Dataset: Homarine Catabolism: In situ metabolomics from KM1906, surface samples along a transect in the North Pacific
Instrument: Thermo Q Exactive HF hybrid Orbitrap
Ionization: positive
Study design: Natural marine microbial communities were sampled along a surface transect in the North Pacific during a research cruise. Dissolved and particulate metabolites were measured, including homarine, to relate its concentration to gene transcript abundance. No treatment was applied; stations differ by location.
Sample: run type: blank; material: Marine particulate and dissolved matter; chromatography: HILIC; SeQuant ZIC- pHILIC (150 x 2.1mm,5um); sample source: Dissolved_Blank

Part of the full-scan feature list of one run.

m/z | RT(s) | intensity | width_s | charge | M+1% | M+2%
91.055 | 106 | 1.5e5 | 17 | - | - | -
204.102 | 106 | 1.5e5 | 9 | - | - | -
171.149 | 107 | 1.1e7 | 7 | 1 | 10 | -
149.117 | 107 | 1.4e6 | 6 | 1 | 8 | -
275.142 | 107 | 1.1e6 | 8 | 1 | 13 | 5
73.065 | 107 | 1.1e6 | 7 | 1 | 6 | -
230.085 | 107 | 9.1e5 | 7 | 1 | 11 | 4
132.102 | 107 | 4.2e5 | 14 | - | - | -
212.074 | 107 | 3.8e5 | 9 | 1 | 13 | -
166.144 | 107 | 3.6e5 | 6 | 1 | 9 | -
183.102 | 107 | 3.5e5 | 8 | 1 | 10 | -
155.107 | 107 | 2.4e5 | 13 | - | - | -
246.170 | 107 | 2.2e5 | 8 | - | - | -
109.101 | 107 | 2.1e5 | 14 | - | - | -
131.107 | 107 | 1.7e5 | 6 | - | - | -
210.058 | 107 | 1.6e5 | 13 | - | - | -
237.170 | 107 | 1.6e5 | 7 | - | - | -
218.139 | 107 | 1.4e5 | 6 | - | - | -
130.123 | 107 | 1.1e5 | 7 | - | - | -
89.071 | 107 | 1.1e5 | 8 | - | - | -
196.170 | 108 | 8.1e6 | 10 | 1 | 13 | -
198.185 | 108 | 3.2e6 | 10 | 1 | 13 | -
114.092 | 108 | 6.5e5 | 4 | - | - | -
222.091 | 108 | 2.0e5 | 16 | - | - | -
154.123 | 108 | 1.6e5 | 9 | - | - | -
123.117 | 108 | 1.6e5 | 18 | - | - | -
179.128 | 108 | 1.5e5 | 6 | - | - | -
150.091 | 108 | 1.5e5 | 8 | - | - | -
225.196 | 109 | 3.1e5 | 15 | 1 | 18 | -
179.064 | 109 | 2.7e5 | 8 | 1 | 9 | -
156.138 | 109 | 2.2e5 | 14 | - | - | -
194.154 | 110 | 8.2e5 | 10 | 1 | 14 | -
102.092 | 110 | 2.3e5 | 10 | - | - | -
141.091 | 110 | 1.4e5 | 9 | - | - | -
210.170 | 111 | 9.0e5 | 6 | 1 | 9 | -
136.076 | 111 | 2.4e5 | 7 | - | - | -
229.227 | 111 | 2.1e5 | 10 | - | - | -
139.075 | 111 | 1.4e5 | 11 | - | - | -
184.170 | 112 | 3.6e7 | 10 | 1 | 11 | 1
135.102 | 112 | 3.2e6 | 5 | 1 | 6 | 1
142.123 | 112 | 1.9e6 | 7 | 1 | 8 | -
193.143 | 112 | 1.7e6 | 7 | 1 | 9 | -
124.087 | 112 | 6.0e5 | 5 | - | - | -
286.157 | 112 | 4.4e5 | 11 | - | - | -
238.201 | 112 | 3.6e5 | 7 | 1 | 12 | -
117.091 | 112 | 2.9e5 | 9 | - | - | -
269.035 | 112 | 2.9e5 | 315 | - | - | -
339.264 | 112 | 2.5e5 | 343 | - | - | -
367.332 | 112 | 2.2e5 | 8 | 1 | 24 | -
287.162 | 112 | 1.6e5 | 12 | - | - | -
134.090 | 112 | 1.3e5 | 10 | - | - | -
186.149 | 112 | 1.1e5 | 18 | - | - | -
223.154 | 112 | 1.1e5 | 10 | - | - | -
182.118 | 112 | 1.0e5 | 16 | - | - | -
152.128 | 113 | 5.6e5 | 5 | - | - | -
331.214 | 113 | 2.3e5 | 11 | - | - | -
388.254 | 113 | 1.5e5 | 7 | - | - | -
324.077 | 113 | 1.5e5 | 36 | - | - | -
162.091 | 113 | 1.0e5 | 13 | - | - | -
172.076 | 114 | 6.5e5 | 8 | 1 | 13 | -
165.112 | 114 | 3.5e5 | 6 | - | - | -
182.139 | 114 | 2.4e5 | 5 | - | - | -
198.149 | 114 | 1.5e5 | 17 | - | - | -
240.065 | 114 | 9.8e4 | 12 | - | - | -
124.087 | 114 | 6.3e5 | 13 | - | - | -
195.092 | 114 | 3.1e5 | 11 | 1 | 14 | -
128.107 | 114 | 1.9e5 | 13 | - | - | -
121.101 | 114 | 1.1e5 | 19 | - | - | -
125.036 | 115 | 2.3e5 | 5 | - | - | -
344.228 | 115 | 2.2e5 | 7 | 1 | 17 | -
115.076 | 115 | 2.0e5 | 7 | - | - | -
156.081 | 115 | 1.9e5 | 9 | - | - | -
128.954 | 115 | 1.5e5 | 20 | - | - | -
133.086 | 115 | 1.4e5 | 5 | - | - | -
144.081 | 115 | 1.3e5 | 8 | - | - | -
347.243 | 115 | 1.2e5 | 10 | - | - | -
139.112 | 115 | 1.2e5 | 15 | - | - | -
170.118 | 116 | 1.9e5 | 15 | - | - | -
116.071 | 116 | 1.0e5 | 14 | - | - | -
166.086 | 117 | 1.8e6 | 7 | 1 | 11 | -
118.086 | 117 | 5.1e5 | 13 | - | - | -
244.191 | 117 | 2.6e5 | 8 | 1 | 21 | -
300.202 | 117 | 2.4e5 | 8 | 1 | 14 | -
276.066 | 117 | 1.4e5 | 11 | 1 | 24 | -
125.060 | 117 | 1.4e5 | 6 | - | - | -
152.107 | 117 | 9.7e4 | 13 | - | - | -
226.180 | 118 | 3.0e5 | 7 | 1 | 13 | -
289.248 | 118 | 1.6e5 | 7 | - | - | -
125.096 | 118 | 1.6e5 | 9 | - | - | -
126.091 | 118 | 1.5e5 | 11 | - | - | -
154.086 | 118 | 1.4e5 | 9 | - | - | -
196.154 | 118 | 1.3e5 | 6 | - | - | -
283.175 | 118 | 1.2e5 | 6 | - | - | -
168.102 | 118 | 9.7e4 | 9 | - | - | -
143.107 | 119 | 3.3e5 | 7 | 1 | 9 | -
179.128 | 119 | 2.7e5 | 9 | 1 | 11 | -
107.086 | 119 | 1.5e5 | 31 | - | - | -
167.107 | 120 | 7.7e5 | 10 | 1 | 11 | -
121.086 | 120 | 2.7e5 | 5 | - | - | -
151.091 | 120 | 2.0e5 | 6 | - | - | -
190.050 | 121 | 2.4e6 | 6 | 1 | 11 | -
248.186 | 121 | 5.1e5 | 11 | 1 | 12 | -
172.039 | 121 | 4.5e5 | 6 | 1 | 11 | -
185.117 | 121 | 3.8e5 | 11 | 1 | 11 | -
148.076 | 121 | 1.2e5 | 10 | - | - | -
130.065 | 121 | 1.2e5 | 8 | - | - | -
149.096 | 121 | 1.2e5 | 22 | - | - | -
85.065 | 121 | 1.1e5 | 8 | - | - | -
256.175 | 122 | 2.3e5 | 6 | - | - | -
220.154 | 122 | 1.1e5 | 9 | - | - | -
250.086 | 123 | 4.6e5 | 12 | 1 | 19 | -
239.149 | 123 | 4.4e5 | 7 | 1 | 11 | -
100.076 | 124 | 2.8e6 | 6 | 1 | 6 | -
211.087 | 124 | 1.2e5 | 20 | - | - | -
138.091 | 125 | 2.4e5 | 11 | 1 | 10 | -
152.128 | 125 | 8.9e5 | 6 | 1 | 6 | -
302.196 | 125 | 3.3e5 | 7 | 1 | 16 | -
117.091 | 125 | 2.6e5 | 5 | - | - | -
127.039 | 125 | 1.9e5 | 5 | - | - | -
207.092 | 125 | 1.7e5 | 12 | - | - | -
264.066 | 125 | 1.6e5 | 16 | 1 | 21 | -
117.103 | 125 | 1.3e5 | 7 | - | - | -
244.985 | 125 | 1.0e5 | 9 | - | - | -
132.102 | 126 | 5.8e5 | 19 | - | - | -
341.103 | 126 | 5.2e5 | 300 | - | - | -
536.210 | 126 | 1.2e5 | 5 | - | - | -
212.164 | 126 | 1.1e5 | 10 | - | - | -
219.057 | 126 | 1.0e5 | 5 | - | - | -
114.092 | 127 | 4.1e7 | 6 | 1 | 7 | -
172.133 | 127 | 2.3e5 | 28 | - | - | -
115.089 | 127 | 1.5e5 | 6 | - | - | -
195.123 | 128 | 2.9e6 | 5 | 1 | 9 | -
212.149 | 128 | 5.6e5 | 5 | 1 | 8 | -
155.118 | 128 | 3.7e5 | 6 | 1 | 10 | -
240.180 | 128 | 1.4e5 | 5 | - | - | -
143.118 | 128 | 1.2e5 | 5 | - | - | -
182.139 | 128 | 1.1e5 | 6 | - | - | -
103.087 | 128 | 1.1e5 | 6 | - | - | -
268.061 | 128 | 1.1e5 | 8 | - | - | -
157.076 | 129 | 6.3e5 | 8 | 1 | 10 | -
181.076 | 129 | 1.3e5 | 11 | - | - | -
135.097 | 131 | 3.7e5 | 16 | 1 | 18 | -
200.164 | 131 | 2.3e5 | 12 | 1 | 14 | -
160.076 | 131 | 1.4e5 | 13 | - | - | -
154.050 | 132 | 3.6e5 | 7 | 1 | 9 | -
181.026 | 132 | 3.3e5 | 5 | - | - | -
182.154 | 132 | 2.6e5 | 7 | - | - | -
171.102 | 132 | 1.4e5 | 10 | - | - | -
234.170 | 132 | 1.4e5 | 8 | - | - | -
131.060 | 133 | 1.8e5 | 6 | - | - | -
146.060 | 134 | 2.0e6 | 5 | 1 | 11 | -
239.081 | 134 | 1.9e6 | 9 | 1 | 18 | -
224.071 | 134 | 1.4e6 | 7 | 1 | 16 | 7
206.081 | 134 | 3.8e5 | 5 | 1 | 12 | -
94.066 | 134 | 2.4e5 | 6 | - | - | -
200.071 | 135 | 3.3e6 | 4 | 1 | 14 | 7
202.180 | 135 | 1.7e6 | 5 | 1 | 12 | -
214.050 | 135 | 1.6e6 | 4 | 1 | 14 | -
172.076 | 135 | 1.2e6 | 5 | 1 | 11 | -
226.050 | 135 | 9.6e5 | 5 | 1 | 15 | -
190.050 | 135 | 7.9e5 | 5 | - | - | -
227.175 | 135 | 7.3e5 | 5 | 1 | 12 | -
198.055 | 135 | 6.2e5 | 6 | 1 | 11 | -
225.066 | 135 | 5.4e5 | 6 | 1 | 19 | -
158.118 | 135 | 4.8e5 | 6 | 1 | 7 | -
213.066 | 135 | 4.6e5 | 5 | - | - | -
251.081 | 135 | 4.5e5 | 8 | 1 | 19 | -
216.066 | 135 | 3.3e5 | 5 | - | - | -
271.957 | 135 | 3.3e5 | 5 | 1 | 10 | -
116.107 | 135 | 3.3e5 | 50 | - | - | -
266.081 | 135 | 2.8e5 | 6 | - | - | -
223.970 | 135 | 2.6e5 | 5 | - | - | -
155.107 | 135 | 2.3e5 | 5 | - | - | -
225.968 | 135 | 2.3e5 | 5 | - | - | -
116.017 | 135 | 2.1e5 | 4 | - | - | -
187.144 | 135 | 2.0e5 | 4 | - | - | -
198.149 | 135 | 2.0e5 | 4 | - | - | -
95.086 | 135 | 1.9e5 | 5 | - | - | -
241.060 | 135 | 1.8e5 | 12 | - | - | -
98.060 | 135 | 1.8e5 | 5 | - | - | -
216.159 | 135 | 1.7e5 | 4 | - | - | -
220.154 | 135 | 1.7e5 | 4 | - | - | -
170.060 | 135 | 1.7e5 | 5 | - | - | -
265.061 | 135 | 1.7e5 | 5 | - | - | -
137.071 | 135 | 1.6e5 | 5 | - | - | -
161.071 | 135 | 1.3e5 | 9 | - | - | -
248.071 | 135 | 1.3e5 | 5 | - | - | -
111.081 | 135 | 1.2e5 | 5 | - | - | -
141.091 | 135 | 1.0e5 | 5 | - | - | -
156.102 | 135 | 1.0e5 | 29 | - | - | -
263.081 | 135 | 1.0e5 | 5 | - | - | -
230.140 | 135 | 1.0e5 | 42 | - | - | -
203.081 | 135 | 1.0e5 | 6 | - | - | -
217.061 | 135 | 9.7e4 | 5 | - | - | -
174.055 | 135 | 4.5e7 | 4 | 1 | 12 | 1
247.166 | 135 | 5.0e6 | 5 | 1 | 12 | -
151.096 | 135 | 4.7e6 | 4 | 1 | 7 | -
168.123 | 135 | 3.0e6 | 4 | 1 | 8 | 8
124.087 | 135 | 2.4e6 | 5 | 1 | 7 | -
201.066 | 135 | 1.5e6 | 5 | 1 | 15 | -
